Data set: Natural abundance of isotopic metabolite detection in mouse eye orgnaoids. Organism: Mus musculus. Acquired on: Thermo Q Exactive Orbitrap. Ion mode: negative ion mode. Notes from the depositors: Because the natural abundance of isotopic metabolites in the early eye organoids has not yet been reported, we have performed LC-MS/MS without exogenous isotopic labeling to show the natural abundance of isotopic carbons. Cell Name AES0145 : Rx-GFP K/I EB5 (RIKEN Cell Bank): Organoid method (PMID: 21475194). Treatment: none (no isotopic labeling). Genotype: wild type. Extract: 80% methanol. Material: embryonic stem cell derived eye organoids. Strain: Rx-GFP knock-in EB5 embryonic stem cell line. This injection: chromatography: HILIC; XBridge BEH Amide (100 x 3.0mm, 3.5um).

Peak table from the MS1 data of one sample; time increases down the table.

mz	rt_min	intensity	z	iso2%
509.021	11.03	5.8e5	-	-
686.022	11.03	2.7e5	-	-
727.022	11.03	2.4e5	-	-
387.000	11.03	2.2e5	-	-
658.002	11.03	2.1e5	-	-
822.010	11.03	1.4e5	-	-
768.528	11.03	1.4e5	-	-
304.882	11.03	1.2e5	-	-
590.968	11.03	1.2e5	-	-
569.008	11.03	1.2e5	-	-
836.984	11.03	9.3e4	-	-
223.035	11.03	9.0e4	-	-
141.063	11.06	7.0e5	-	-
89.003	11.06	3.0e5	-	-
797.991	11.06	1.9e5	-	-
77.016	11.06	1.2e5	-	-
322.000	11.06	1.1e5	-	-
294.176	11.06	9.1e4	-	-
256.236	11.06	6.7e4	-	-
73.030	11.09	3.8e5	-	-
633.982	11.09	3.3e5	-	-
89.048	11.09	2.9e5	-	-
551.974	11.09	2.0e5	-	-
140.993	11.09	1.3e5	-	-
196.073	11.09	1.2e5	-	-
856.977	11.11	6.8e5	1	-
140.970	11.11	6.3e5	-	-
715.986	11.11	3.9e5	-	-
626.937	11.11	3.7e5	-	-
592.977	11.11	3.6e5	-	-
733.968	11.11	3.4e5	-	-
141.035	11.11	3.3e5	-	-
663.945	11.11	2.7e5	-	-
756.990	11.11	2.5e5	-	-
704.948	11.11	2.1e5	-	-
798.933	11.11	1.9e5	-	-
745.006	11.11	1.8e5	-	-
704.005	11.11	1.8e5	-	-
510.973	11.11	1.8e5	-	-
693.470	11.11	1.5e5	-	-
448.961	11.11	1.3e5	-	-
786.010	11.11	1.3e5	-	-
148.080	11.11	1.1e5	-	-
223.110	11.11	9.9e4	-	-
377.997	11.14	2.1e5	-	-
542.001	11.14	1.5e5	-	-
112.040	11.14	1.4e5	-	-
321.080	11.14	1.1e5	-	-
148.071	11.14	9.8e4	-	-
732.960	11.14	8.3e4	-	-
96.958	11.17	6.1e5	-	-
89.022	11.17	5.9e5	-	-
394.962	11.17	3.4e5	-	-
612.965	11.17	1.9e5	-	-
611.465	11.17	1.3e5	-	-
120.067	11.17	1.2e5	-	-
792.889	11.17	1.1e5	-	-
283.952	11.20	9.6e5	-	-
681.931	11.20	4.0e5	-	-
711.894	11.20	3.1e5	-	-
722.931	11.20	2.8e5	2	-
448.950	11.20	2.4e5	-	-
96.956	11.20	2.2e5	-	-
301.875	11.20	1.4e5	-	-
650.812	11.20	1.4e5	-	-
96.950	11.20	1.4e5	-	-
201.020	11.20	9.2e4	-	-
365.955	11.22	8.0e5	-	-
216.919	11.22	7.4e5	-	-
201.025	11.22	4.1e5	-	-
812.824	11.22	4.0e5	-	-
700.857	11.22	2.7e5	-	-
323.029	11.22	2.3e5	-	-
295.993	11.22	2.2e5	-	-
186.929	11.22	2.2e5	-	-
486.802	11.22	2.2e5	-	-
526.878	11.22	2.2e5	-	-
500.782	11.22	2.1e5	-	-
537.915	11.22	2.0e5	-	-
261.872	11.22	1.9e5	-	-
763.935	11.22	1.9e5	-	-
269.087	11.22	1.5e5	-	-
723.875	11.22	1.5e5	-	-
850.876	11.22	1.5e5	-	-
607.910	11.22	1.5e5	-	-
300.919	11.22	1.4e5	-	-
804.935	11.22	1.4e5	-	-
250.037	11.22	1.3e5	-	-
608.882	11.22	1.3e5	-	-
835.901	11.22	1.3e5	-	-
641.870	11.22	1.2e5	-	-
710.885	11.22	1.2e5	-	-
464.872	11.22	1.2e5	-	-
194.937	11.22	1.2e5	-	-
487.955	11.22	9.3e4	-	-
98.965	11.25	8.8e5	-	-
230.955	11.25	7.6e5	-	-
97.960	11.25	7.5e5	-	-
626.742	11.25	7.4e5	-	-
331.839	11.25	7.0e5	-	-
276.847	11.25	5.5e5	-	-
312.959	11.25	5.2e5	-	-
454.843	11.25	4.9e5	-	-
358.851	11.25	4.8e5	-	-
154.919	11.25	4.6e5	-	-
640.927	11.25	4.6e5	1	-
522.753	11.25	4.4e5	-	-
629.890	11.25	4.1e5	-	-
240.887	11.25	4.0e5	-	-
176.901	11.25	3.9e5	-	-
465.881	11.25	3.8e5	-	-
443.806	11.25	3.8e5	-	-
708.746	11.25	3.4e5	-	-
89.002	11.25	3.3e5	-	-
659.854	11.25	3.2e5	-	-
89.113	11.25	3.0e5	-	-
130.082	11.25	2.6e5	-	-
274.011	11.25	2.3e5	-	-
336.859	11.25	2.1e5	-	-
372.887	11.25	2.0e5	-	-
559.425	11.25	1.9e5	-	-
282.932	11.25	1.8e5	-	-
418.779	11.25	1.7e5	-	-
689.820	11.25	1.6e5	-	-
459.999	11.25	1.6e5	-	-
262.877	11.25	1.5e5	-	-
340.907	11.25	1.5e5	-	-
318.832	11.25	1.3e5	-	-
130.243	11.25	1.3e5	-	-
596.873	11.25	1.3e5	-	-
649.885	11.25	1.3e5	-	-
211.984	11.25	1.3e5	-	-
546.874	11.25	1.3e5	-	-
667.840	11.25	1.2e5	-	-
719.881	11.25	1.2e5	-	-
116.037	11.25	1.2e5	-	-
558.969	11.25	1.1e5	-	-
282.935	11.25	9.3e4	-	-
116.105	11.25	8.1e4	-	-
671.391	11.25	8.1e4	-	-
262.869	11.28	8.5e5	-	-
380.925	11.28	8.3e5	-	-
730.821	11.28	7.4e5	1	-
96.964	11.28	6.7e5	-	-
599.923	11.28	6.5e5	1	-
495.845	11.28	6.4e5	-	-
358.841	11.28	5.7e5	-	-
536.845	11.28	5.6e5	-	-
440.853	11.28	5.5e5	-	-
547.883	11.28	5.0e5	1	-
372.840	11.28	4.8e5	-	-
96.964	11.28	4.7e5	-	-
522.856	11.28	4.5e5	-	-
686.671	11.28	4.1e5	-	-
577.849	11.28	3.7e5	-	-
118.942	11.28	3.5e5	-	-
218.905	11.28	2.8e5	-	-
413.842	11.28	2.7e5	-	-
525.808	11.28	2.6e5	-	-
546.730	11.28	2.6e5	-	-
96.860	11.28	2.5e5	-	-
582.785	11.28	2.5e5	-	-
686.867	11.28	2.3e5	-	-
611.907	11.28	2.2e5	-	-
607.812	11.28	2.1e5	-	-
790.751	11.28	2.1e5	-	-
648.914	11.28	2.1e5	-	-
194.927	11.28	2.1e5	-	-
332.837	11.28	2.0e5	-	-
473.770	11.28	2.0e5	-	-
96.987	11.28	2.0e5	-	-
872.755	11.28	2.0e5	-	-
664.790	11.28	2.0e5	-	-
454.890	11.28	1.9e5	-	-
404.801	11.28	1.9e5	-	-
567.881	11.28	1.8e5	-	-
200.953	11.28	1.7e5	-	-
641.428	11.28	1.6e5	2	-
96.966	11.28	1.5e5	-	-
282.964	11.28	1.5e5	-	-
254.865	11.28	1.4e5	-	-
682.873	11.28	1.3e5	-	-
350.936	11.28	1.2e5	-	-
548.952	11.28	1.2e5	-	-
200.868	11.28	1.2e5	-	-
201.245	11.28	9.5e4	-	-
129.931	11.28	8.2e4	-	-
284.944	11.30	1.0e6	-	-
558.923	11.30	5.6e5	1	-
529.960	11.30	5.5e5	-	-
618.852	11.30	4.3e5	-	-
517.919	11.30	3.9e5	-	-
96.986	11.30	3.8e5	-	-
604.860	11.30	3.7e5	-	-
258.904	11.30	3.1e5	-	-
322.941	11.30	2.7e5	-	-
366.957	11.30	2.6e5	-	-
793.898	11.30	2.5e5	-	-
590.882	11.30	2.5e5	-	-
741.858	11.30	2.4e5	-	-
